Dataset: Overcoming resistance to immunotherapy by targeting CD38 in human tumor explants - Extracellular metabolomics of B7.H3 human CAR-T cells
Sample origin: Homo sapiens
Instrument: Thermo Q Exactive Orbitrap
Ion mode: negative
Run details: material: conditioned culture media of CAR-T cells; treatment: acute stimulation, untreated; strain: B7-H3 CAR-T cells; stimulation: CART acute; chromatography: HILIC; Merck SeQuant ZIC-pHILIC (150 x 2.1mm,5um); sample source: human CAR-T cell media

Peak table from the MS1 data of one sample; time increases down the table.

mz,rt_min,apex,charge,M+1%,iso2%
132.056,0.07,5.3e5,-,-,-
85.999,0.25,3.5e5,-,-,-
100.985,0.43,1.0e6,-,-,-
137.940,0.53,1.1e6,-,-,-
76.970,0.53,1.0e6,-,-,-
100.985,0.59,9.3e5,-,-,-
83.025,0.75,5.9e5,-,-,-
232.924,0.77,7.7e5,-,-,-
76.970,0.81,1.1e6,-,-,-
272.882,0.86,1.3e6,-,-,-
132.056,0.92,7.0e5,-,-,-
122.036,0.92,5.4e5,1,6,-
166.054,1.16,1.7e6,-,-,-
132.056,1.36,1.0e6,-,-,-
137.940,1.42,1.3e6,-,-,-
287.142,1.58,1.7e6,2,30,-
116.928,1.60,2.0e6,-,-,-
569.243,1.60,3.5e5,1,36,-
915.600,1.60,3.1e5,1,75,30
280.134,1.62,1.6e6,-,-,-
697.293,1.62,6.1e5,1,36,-
489.277,1.62,4.7e5,1,39,-
107.036,1.64,2.7e6,-,-,-
135.945,1.64,2.6e6,-,-,-
172.957,1.64,2.6e6,-,-,-
274.123,1.64,2.3e6,-,-,-
106.041,1.64,1.7e6,-,-,-
232.924,1.64,1.4e6,-,-,-
165.040,1.64,1.2e6,-,-,-
132.056,1.64,1.2e6,-,-,-
465.288,1.64,1.2e6,1,28,-
145.052,1.64,1.1e6,-,-,-
121.052,1.64,9.1e5,-,-,-
154.947,1.64,8.6e5,-,-,-
131.036,1.64,8.5e5,-,-,-
130.041,1.64,8.1e5,-,-,-
163.062,1.64,8.0e5,-,-,-
171.067,1.64,7.4e5,-,-,-
547.260,1.64,6.4e5,-,-,-
118.041,1.64,5.7e5,-,-,-
157.052,1.64,5.2e5,-,-,-
655.421,1.64,5.1e5,1,46,-
133.052,1.64,4.9e5,-,-,-
499.148,1.64,4.6e5,1,32,-
175.062,1.64,4.5e5,-,-,-
134.036,1.64,4.5e5,-,-,-
159.067,1.64,4.2e5,-,-,-
198.078,1.64,3.9e5,-,-,-
186.078,1.64,3.7e5,-,-,-
134.894,1.64,3.7e5,-,-,-
194.939,1.64,3.4e5,-,-,-
162.067,1.64,3.4e5,-,-,-
187.062,1.64,3.3e5,-,-,-
202.073,1.64,3.2e5,-,-,-
485.281,1.64,3.1e5,-,-,-
189.078,1.64,2.9e5,-,-,-
177.078,1.64,2.9e5,-,-,-
147.067,1.64,2.9e5,-,-,-
173.957,1.64,2.7e5,-,-,-
286.134,1.64,2.7e5,-,-,-
160.051,1.64,2.5e5,-,-,-
272.118,1.66,1.9e6,2,29,-
421.226,1.66,7.3e5,-,-,-
266.620,1.66,4.0e5,-,-,-
311.294,1.66,3.7e5,-,-,-
473.281,1.66,3.2e5,1,35,-
403.306,1.66,2.8e5,-,-,-
467.304,1.68,5.2e5,1,38,-
255.243,1.68,4.0e5,-,-,-
325.203,1.68,3.8e5,-,-,-
258.121,1.68,3.7e5,-,-,-
239.148,1.68,3.3e5,-,-,-
479.303,1.68,3.3e5,-,-,-
820.572,1.68,2.8e5,-,-,-
259.111,1.70,2.6e6,2,24,-
281.124,1.70,1.3e6,2,29,-
485.133,1.70,9.7e5,1,36,-
225.132,1.70,7.5e5,-,-,-
313.077,1.70,7.0e5,1,24,-
274.625,1.70,6.0e5,-,-,-
269.248,1.70,4.2e5,-,-,-
222.093,1.70,3.8e5,-,-,-
686.423,1.70,3.4e5,-,-,-
339.163,1.70,2.8e5,-,-,-
329.269,1.70,2.5e5,-,-,-
327.232,1.72,1.9e6,1,26,-
266.118,1.72,1.5e6,-,-,-
435.957,1.72,1.5e6,-,-,-
323.168,1.72,1.5e6,-,-,-
265.147,1.72,1.1e6,1,16,-
451.272,1.72,6.5e5,1,22,-
388.155,1.72,5.8e5,1,32,-
280.116,1.72,5.2e5,-,-,-
671.143,1.72,5.0e5,1,30,-
329.248,1.72,4.9e5,-,-,-
351.160,1.72,4.2e5,-,-,-
411.093,1.72,3.8e5,-,-,-
381.135,1.72,3.7e5,-,-,-
623.345,1.72,3.6e5,-,-,-
370.128,1.72,3.4e5,2,43,-
407.247,1.72,2.7e5,-,-,-
281.150,1.72,2.6e5,-,-,-
374.244,1.74,1.3e6,1,21,-
183.011,1.74,9.3e5,-,-,-
279.232,1.74,8.7e5,1,24,-
471.117,1.74,7.4e5,1,25,-
221.085,1.74,4.9e5,-,-,-
258.103,1.74,4.4e5,-,-,-
395.150,1.74,3.7e5,-,-,-
305.248,1.74,3.1e5,-,-,-
672.405,1.74,3.0e5,-,-,-
397.077,1.74,2.8e5,-,-,-
260.108,1.74,2.6e5,-,-,-
357.301,1.74,2.6e5,-,-,-
281.248,1.75,2.7e6,1,18,-
166.054,1.75,2.0e6,-,-,-
309.152,1.75,1.9e6,1,17,46
283.137,1.75,1.6e6,1,15,-
295.137,1.75,1.3e6,1,19,53
283.110,1.75,1.0e6,1,20,-
343.227,1.75,9.7e5,1,30,-
301.216,1.75,4.8e5,-,-,-
429.194,1.75,2.9e5,-,-,-
321.243,1.75,2.9e5,-,-,-
230.090,1.75,2.9e5,-,-,-
239.129,1.75,2.7e5,-,-,-
123.056,1.75,2.7e5,-,-,-
343.285,1.75,2.6e5,-,-,-
407.164,1.77,2.0e6,1,24,-
337.053,1.77,1.6e6,1,24,-
253.217,1.77,1.1e6,1,23,-
279.123,1.77,8.8e5,-,-,-
280.951,1.77,6.2e5,-,-,-
303.232,1.77,5.5e5,1,32,-
345.243,1.77,4.9e5,-,-,-
341.179,1.77,4.7e5,-,-,-
311.132,1.77,4.6e5,-,-,-
251.201,1.77,4.1e5,-,-,-
337.238,1.77,3.6e5,-,-,-
313.147,1.77,3.6e5,-,-,-
205.159,1.77,3.4e5,-,-,-
241.216,1.77,3.2e5,-,-,-
307.137,1.77,3.0e5,-,-,-
229.082,1.77,2.9e5,-,-,-
337.145,1.77,2.9e5,-,-,-
413.197,1.79,1.8e6,1,25,-
359.222,1.79,9.5e5,1,28,-
327.163,1.79,7.5e5,-,-,-
379.215,1.79,6.7e5,1,29,-
319.227,1.79,6.4e5,1,25,-
248.079,1.79,5.5e5,-,-,-
247.170,1.79,4.7e5,-,-,-
293.212,1.79,3.9e5,-,-,-
317.211,1.79,3.5e5,-,-,-
269.121,1.79,2.8e5,-,-,-
207.069,1.79,2.7e5,-,-,-
269.211,1.81,1.5e6,1,18,-
223.028,1.81,1.3e6,-,-,-
293.644,1.81,9.8e5,-,-,-
280.621,1.81,6.8e5,-,-,-
189.104,1.81,6.5e5,-,-,-
361.238,1.81,5.6e5,-,-,-
240.058,1.81,3.9e5,-,-,-
249.185,1.81,3.9e5,-,-,-
482.174,1.81,3.6e5,-,-,-
265.180,1.81,2.8e5,-,-,-
216.074,1.81,2.7e5,-,-,-
267.107,1.81,2.7e5,-,-,-
267.196,1.81,2.5e5,-,-,-
277.144,1.83,2.5e6,1,18,-
227.201,1.83,1.5e6,1,17,-
297.243,1.83,1.1e6,1,23,-
231.069,1.83,1.1e6,-,-,-
335.222,1.83,7.1e5,1,26,-
225.185,1.83,6.9e5,-,-,-
223.170,1.83,5.2e5,-,-,-
295.227,1.83,4.4e5,-,-,-
315.253,1.83,4.2e5,-,-,-
255.069,1.83,3.5e5,-,-,-
199.170,1.85,2.1e6,1,16,-
216.123,1.85,1.4e6,1,19,-
271.227,1.85,1.0e6,1,18,-
145.052,1.85,1.0e6,-,-,-
377.233,1.85,9.7e5,-,-,-
132.056,1.85,9.2e5,-,-,-
329.169,1.85,9.0e5,-,-,-
257.175,1.85,7.2e5,-,-,-
171.067,1.85,5.4e5,-,-,-
221.154,1.85,5.4e5,-,-,-
401.087,1.85,5.0e5,-,-,-
353.048,1.85,4.6e5,-,-,-
241.180,1.85,4.5e5,-,-,-
333.206,1.85,4.5e5,-,-,-
148.051,1.85,4.1e5,-,-,-
311.222,1.85,4.0e5,-,-,-
371.015,1.85,3.9e5,-,-,-
579.389,1.85,3.8e5,-,-,-
435.251,1.85,3.1e5,-,-,-
271.027,1.85,3.0e5,-,-,-
381.079,1.85,3.0e5,-,-,-
582.341,1.85,2.8e5,-,-,-
239.165,1.85,2.5e5,-,-,-
257.048,1.87,1.9e6,-,-,-
197.154,1.87,1.4e6,1,14,-
351.127,1.87,8.9e5,-,-,-
482.294,1.87,7.5e5,-,-,-
279.629,1.87,6.2e5,-,-,-
285.043,1.87,6.0e5,-,-,-
243.196,1.87,4.4e5,-,-,-
285.206,1.87,3.1e5,-,-,-
245.048,1.87,3.0e5,-,-,-
375.217,1.87,3.0e5,-,-,-
182.096,1.87,3.0e5,-,-,-
188.096,1.87,2.8e5,-,-,-
185.154,1.89,1.0e6,-,-,-
232.924,1.89,8.9e5,-,-,-
501.215,1.89,7.6e5,-,-,-
313.238,1.89,4.0e5,-,-,-
261.149,1.89,3.5e5,-,-,-
241.055,1.89,3.4e5,-,-,-
290.082,1.89,2.8e5,-,-,-
329.233,1.91,1.3e6,1,26,-
379.249,1.91,6.4e5,-,-,-
255.630,1.91,5.4e5,-,-,-
175.088,1.91,4.3e5,-,-,-
355.248,1.91,3.4e5,-,-,-
274.047,1.91,3.4e5,-,-,-
211.133,1.91,2.9e5,-,-,-
231.033,1.93,2.7e6,-,-,-
135.945,1.93,2.6e6,-,-,-
181.053,1.93,2.3e6,-,-,-
351.184,1.93,9.1e5,-,-,-
353.233,1.93,8.7e5,-,-,-
213.149,1.93,5.4e5,-,-,-
631.252,1.95,1.8e6,-,-,-
272.124,1.95,1.6e6,-,-,-
290.996,1.95,1.2e6,-,-,-
187.134,1.95,8.4e5,-,-,-
169.123,1.95,6.3e5,-,-,-
167.107,1.95,6.1e5,-,-,-
347.107,1.95,6.1e5,-,-,-
483.168,1.97,2.3e6,-,-,-
149.009,1.97,1.5e6,-,-,-
166.040,1.97,1.3e6,-,-,-
507.055,1.97,1.2e6,-,-,-
645.268,1.98,2.8e6,1,38,-
249.031,1.98,2.3e6,-,-,-
659.283,1.98,2.0e6,-,-,-
192.119,1.98,1.8e6,-,-,-
227.038,1.98,1.3e6,-,-,-
167.037,1.98,1.1e6,-,-,-
185.118,1.98,6.7e5,-,-,-
74.356,1.98,5.2e5,-,-,-
74.005,2.00,2.2e6,-,-,-
228.126,2.00,1.9e6,-,-,-
149.043,2.00,1.6e6,-,-,-
174.056,2.00,1.5e6,-,-,-
158.028,2.00,1.2e6,-,-,-
544.178,2.00,7.9e5,-,-,-
72.998,2.00,7.5e5,-,-,-
74.356,2.00,7.2e5,-,-,-
499.291,2.02,2.9e6,-,-,-
83.274,2.02,2.3e6,-,-,-
74.246,2.02,2.0e6,-,-,-
174.038,2.02,1.7e6,-,-,-
99.986,2.02,1.2e6,-,-,-
74.245,2.02,1.2e6,-,-,-
369.067,2.02,9.9e5,-,-,-
71.991,2.02,9.0e5,-,-,-
155.107,2.02,8.7e5,-,-,-
705.148,2.02,8.6e5,-,-,-
201.113,2.02,7.9e5,-,-,-
91.740,2.02,7.5e5,-,-,-
151.040,2.02,7.0e5,-,-,-
72.277,2.02,5.3e5,-,-,-
333.123,2.04,1.7e6,-,-,-
433.047,2.04,1.2e6,-,-,-
288.619,2.04,8.7e5,-,-,-
229.017,2.04,8.6e5,-,-,-
782.409,2.06,8.1e5,-,-,-
277.017,2.08,2.7e6,-,-,-
190.033,2.08,1.1e6,-,-,-
287.085,2.08,9.3e5,-,-,-
396.086,2.08,7.9e5,-,-,-
71.248,2.08,3.8e5,-,-,-
305.096,2.10,2.5e6,-,-,-
347.243,2.10,1.6e6,-,-,-
128.017,2.10,1.3e6,-,-,-
365.215,2.10,6.8e5,-,-,-
140.071,2.10,5.2e5,-,-,-
261.106,2.10,3.5e5,-,-,-
185.097,2.12,2.4e6,-,-,-
197.081,2.12,2.2e6,-,-,-
242.175,2.12,1.3e6,-,-,-
495.125,2.12,1.3e6,-,-,-
615.232,2.12,1.1e6,-,-,-
319.228,2.12,7.3e5,-,-,-
170.073,2.12,6.4e5,-,-,-
209.129,2.12,3.5e5,-,-,-
324.110,2.12,2.5e5,-,-,-
514.283,2.14,2.9e6,1,29,-
107.050,2.14,2.4e6,1,8,-
521.104,2.14,1.2e6,-,-,-
329.093,2.14,8.4e5,-,-,-
141.092,2.14,7.9e5,-,-,-
263.627,2.14,5.8e5,-,-,-
343.088,2.14,3.6e5,-,-,-
171.102,2.16,1.7e6,-,-,-
159.102,2.16,8.2e5,-,-,-
242.012,2.16,7.8e5,-,-,-
188.006,2.16,7.1e5,-,-,-
173.118,2.16,5.2e5,-,-,-
613.154,2.16,4.7e5,-,-,-
183.102,2.16,4.1e5,-,-,-
83.025,2.16,4.1e5,-,-,-
285.206,2.16,4.0e5,-,-,-
159.084,2.16,3.6e5,-,-,-
269.139,2.16,3.2e5,-,-,-
180.030,2.16,2.8e5,-,-,-
347.161,2.16,2.5e5,-,-,-
349.085,2.18,1.8e6,-,-,-
319.075,2.18,1.2e6,-,-,-
506.159,2.18,1.2e6,-,-,-
487.120,2.18,1.0e6,-,-,-
301.121,2.18,7.9e5,-,-,-
684.219,2.18,6.4e5,-,-,-
195.113,2.18,6.3e5,-,-,-
511.102,2.18,5.4e5,-,-,-
196.097,2.18,5.0e5,-,-,-
381.210,2.18,4.8e5,-,-,-
285.125,2.18,4.2e5,-,-,-
155.086,2.18,4.0e5,-,-,-
232.624,2.18,3.9e5,-,-,-
190.050,2.18,3.8e5,-,-,-
418.041,2.18,3.8e5,-,-,-
264.984,2.18,3.6e5,-,-,-
221.154,2.18,3.5e5,-,-,-
111.045,2.18,3.4e5,-,-,-
480.143,2.18,3.2e5,-,-,-
156.103,2.18,2.8e5,-,-,-
537.099,2.18,2.6e5,-,-,-
209.009,2.18,2.6e5,-,-,-
313.119,2.18,2.6e5,-,-,-
372.156,2.19,2.8e6,1,19,-
504.147,2.19,2.4e6,1,24,-
464.301,2.19,2.0e6,1,28,-
178.087,2.19,1.7e6,-,-,-
297.134,2.19,1.5e6,1,17,-
248.092,2.19,1.5e6,-,-,-
245.129,2.19,1.4e6,-,-,-
538.131,2.19,1.3e6,-,-,-
152.108,2.19,7.5e5,-,-,-
372.100,2.19,7.4e5,-,-,-
147.056,2.19,7.0e5,-,-,-
386.208,2.19,6.1e5,-,-,-
255.630,2.19,6.0e5,-,-,-
157.087,2.19,5.3e5,-,-,-
127.076,2.19,5.3e5,-,-,-
461.141,2.19,5.3e5,-,-,-
203.557,2.19,5.2e5,-,-,-
236.038,2.19,5.0e5,-,-,-
391.124,2.19,4.9e5,-,-,-
233.038,2.19,4.1e5,-,-,-
548.146,2.19,4.0e5,-,-,-
154.087,2.19,3.6e5,-,-,-
230.012,2.19,3.3e5,-,-,-
185.027,2.19,3.3e5,-,-,-
145.087,2.19,3.3e5,-,-,-
137.072,2.19,3.2e5,-,-,-
462.285,2.19,3.1e5,-,-,-
247.108,2.19,3.1e5,-,-,-
163.076,2.19,2.8e5,-,-,-
170.118,2.19,2.6e5,-,-,-
178.051,2.19,2.6e5,-,-,-
415.066,2.19,2.6e5,-,-,-
247.072,2.19,2.6e5,-,-,-
167.071,2.19,2.5e5,-,-,-
238.108,2.19,2.5e5,-,-,-
464.185,2.21,7.8e5,-,-,-
236.092,2.21,7.6e5,-,-,-
215.092,2.21,6.0e5,-,-,-
231.589,2.21,5.6e5,-,-,-
477.117,2.21,5.0e5,-,-,-
154.022,2.21,4.0e5,-,-,-
408.123,2.21,3.8e5,-,-,-
151.984,2.21,3.6e5,-,-,-
237.088,2.21,2.7e5,-,-,-
149.060,2.23,6.2e5,-,-,-
588.177,2.23,5.4e5,-,-,-
213.124,2.23,4.6e5,-,-,-
202.108,2.25,1.6e6,-,-,-
407.076,2.25,4.1e5,-,-,-
171.067,2.25,3.6e5,-,-,-
148.051,2.25,3.0e5,-,-,-
157.052,2.25,2.6e5,-,-,-
107.036,2.27,1.6e6,-,-,-
391.081,2.27,1.3e6,1,17,-
135.052,2.27,5.6e5,-,-,-
121.052,2.27,4.6e5,-,-,-
153.017,2.27,2.8e5,-,-,-
